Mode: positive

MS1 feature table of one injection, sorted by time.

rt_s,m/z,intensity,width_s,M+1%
870,574.536,2.1e1,4,-
870,563.527,1.9e1,6,-
870,527.529,1.2e1,7,-
871,186.984,8.8e1,3,-
871,140.958,1.5e1,7,-
871,101.507,1.1e1,4,-
873,537.557,1.4e1,4,-
874,646.632,2.2e1,5,-
875,143.962,8.1e1,9,-
875,484.485,2.7e1,3,-
875,606.567,2.4e1,5,-
875,617.554,1.7e1,3,-
875,154.979,2.8e1,9,-
875,678.674,2.1e1,4,-
875,156.993,1.6e1,3,-
875,146.978,1.4e1,2,-
876,564.549,5.2e1,3,-
876,145.953,3.8e1,7,-
876,498.493,3.0e1,5,-
876,101.504,1.1e1,3,-
876,113.018,5.5e1,12,-
876,481.474,1.5e1,3,-
877,616.583,2.3e1,5,-
877,450.417,1.1e1,4,-
878,113.965,1.0e1,4,-
879,512.501,3.0e1,3,-
879,256.256,1.8e1,4,-
879,285.921,1.4e1,6,-
879,589.412,9.9e0,6,-
879,256.895,8.1e0,4,-
880,510.504,4.2e1,3,-
880,144.998,2.2e1,4,-
880,638.628,1.7e1,5,-
880,466.441,3.1e1,4,-
880,658.614,2.5e1,5,-
880,700.710,1.1e1,4,-
881,154.968,2.5e1,5,-
881,579.559,2.2e1,3,-
881,525.510,1.8e1,6,-
881,480.469,5.2e1,4,-
881,662.682,1.9e1,4,-
882,646.622,4.6e1,9,-
882,662.644,2.8e1,8,-
883,139.992,6.6e1,7,-
883,622.610,3.9e1,5,-
883,638.304,2.1e1,3,-
883,188.973,1.1e1,7,-
883,499.481,1.0e1,5,-
883,468.445,3.9e1,3,-
883,456.458,2.5e1,3,-
883,101.510,1.0e1,4,-
883,559.505,1.0e1,3,-
883,172.977,9.9e0,4,-
884,582.618,3.8e1,6,-
884,274.886,1.5e1,5,-
884,562.517,4.1e1,4,-
884,609.668,1.5e1,3,-
885,620.603,4.3e1,4,-
885,399.294,2.4e1,3,-
885,546.475,3.4e1,3,-
886,620.622,5.3e1,6,-
886,142.988,2.9e1,6,-
886,495.451,2.2e1,6,-
886,719.664,1.2e1,3,-
887,568.572,5.4e1,7,-
887,558.485,2.7e1,4,-
887,520.487,6.2e1,5,-
887,548.519,6.1e1,8,-
887,140.999,5.0e1,6,-
887,603.552,2.1e1,5,-
887,165.983,1.8e1,8,-
888,644.618,3.5e1,5,-
888,537.511,3.1e1,4,-
889,560.522,5.2e1,4,-
889,530.439,2.0e1,5,-
889,508.486,7.6e1,7,-
889,506.464,5.8e1,5,-
889,618.601,4.6e1,5,-
889,533.499,2.0e1,6,-
890,518.464,4.4e1,7,-
890,553.542,3.2e1,4,-
890,653.654,1.3e1,5,-
890,143.965,7.2e1,5,-
890,113.018,5.5e1,10,-
890,562.527,5.2e1,4,-
890,144.982,3.2e1,2,-
890,486.490,2.0e1,6,-
890,113.968,1.6e1,5,-
891,638.656,3.3e1,5,-
891,525.518,2.3e1,4,-
891,484.496,3.3e1,7,-
892,494.474,6.2e1,4,-
892,692.693,1.7e1,5,-
892,524.512,6.3e1,4,-
892,555.570,2.6e1,4,-
893,510.505,6.6e1,5,-
894,139.991,8.7e1,8,-
894,548.515,7.4e1,5,-
894,525.507,3.4e1,5,-
894,722.686,1.7e1,5,-
894,527.568,1.5e1,6,-
894,140.994,7.2e1,4,-
894,480.459,5.4e1,9,-
894,497.486,2.7e1,4,-
894,570.485,2.7e1,4,-
895,482.464,5.4e1,4,-
895,100.014,2.9e1,4,-
895,137.971,1.4e1,5,-
895,187.980,1.4e1,5,-
895,354.936,2.7e1,7,-
896,520.490,7.1e1,5,-
896,512.515,4.8e1,5,-
896,658.629,4.1e1,10,-
896,510.502,7.8e1,3,-
896,532.481,6.6e1,3,-
898,634.625,6.0e1,3,-
898,523.513,3.6e1,5,-
898,355.259,1.2e1,2,-
898,545.452,1.6e1,5,-
899,549.515,4.0e1,4,-
899,561.573,2.2e1,7,-
899,114.016,2.2e1,5,-
899,101.011,2.0e1,8,-
899,702.664,1.8e1,3,-
899,578.575,8.5e1,4,-
899,563.547,3.8e1,3,-
899,561.497,3.5e1,3,-
900,558.503,4.6e1,4,-
900,700.659,2.5e1,4,-
900,573.520,2.2e1,6,-
900,679.718,1.2e1,6,-
900,520.484,7.7e1,4,-
901,608.606,6.2e1,5,-
901,532.475,5.9e1,5,-
901,144.982,5.7e1,5,-
901,492.439,4.5e1,5,-
901,617.582,3.0e1,4,-
901,559.469,2.5e1,7,-
901,282.916,2.0e1,6,-
901,691.659,1.8e1,4,-
902,510.507,8.6e1,4,-
902,482.473,7.7e1,4,-
902,518.473,6.3e1,5,-
902,115.965,2.1e1,5,-
902,531.431,1.2e1,4,-
902,586.503,2.9e1,5,-
902,103.968,1.1e1,5,-
903,140.994,8.4e1,6,-
904,620.619,7.6e1,8,-
904,530.538,1.8e1,5,-
904,596.599,6.1e1,6,-
904,313.904,2.8e1,5,-
905,579.570,4.7e1,10,-
905,101.510,4.4e1,11,-
905,678.696,2.9e1,3,-
905,632.622,5.4e1,6,-
905,547.493,3.5e1,3,-
905,591.554,3.5e1,6,-
905,625.638,3.5e1,4,-
905,113.967,2.6e1,6,-
905,154.965,2.3e1,5,-
906,537.514,5.3e1,4,-
906,539.542,4.4e1,5,-
906,665.677,2.3e1,7,-
906,604.393,1.5e1,5,-
906,590.571,7.5e1,6,-
906,526.529,7.0e1,4,-
906,565.555,4.5e1,3,-
906,553.559,4.4e1,5,-
906,544.486,4.3e1,8,-
906,183.962,3.4e1,4,-
907,574.537,7.7e1,8,47
907,563.528,5.9e1,4,-
907,113.519,2.4e1,6,-
907,102.088,1.5e1,4,-
907,287.901,1.3e1,5,-
907,500.537,2.6e1,4,-
908,558.497,5.6e1,3,-
908,570.565,5.2e1,10,-
908,114.021,4.2e1,10,-
908,686.676,3.4e1,4,-
909,704.691,3.4e1,5,-
909,286.892,2.9e1,5,-
909,665.694,2.7e1,5,-
909,684.632,2.7e1,4,-
909,444.435,1.6e1,5,-
909,602.563,7.9e1,6,-
909,549.530,5.2e1,3,-
910,648.633,6.1e1,5,-
910,111.281,2.2e1,13,-
910,642.562,3.8e1,5,-
910,490.446,2.9e1,3,-
910,698.670,1.8e1,4,-
911,145.958,5.8e1,5,-
911,616.568,5.3e1,5,-
911,484.486,6.3e1,18,-
911,530.473,4.7e1,8,-
911,142.994,4.0e1,2,-
911,569.564,3.1e1,6,-
911,165.990,2.9e1,6,-
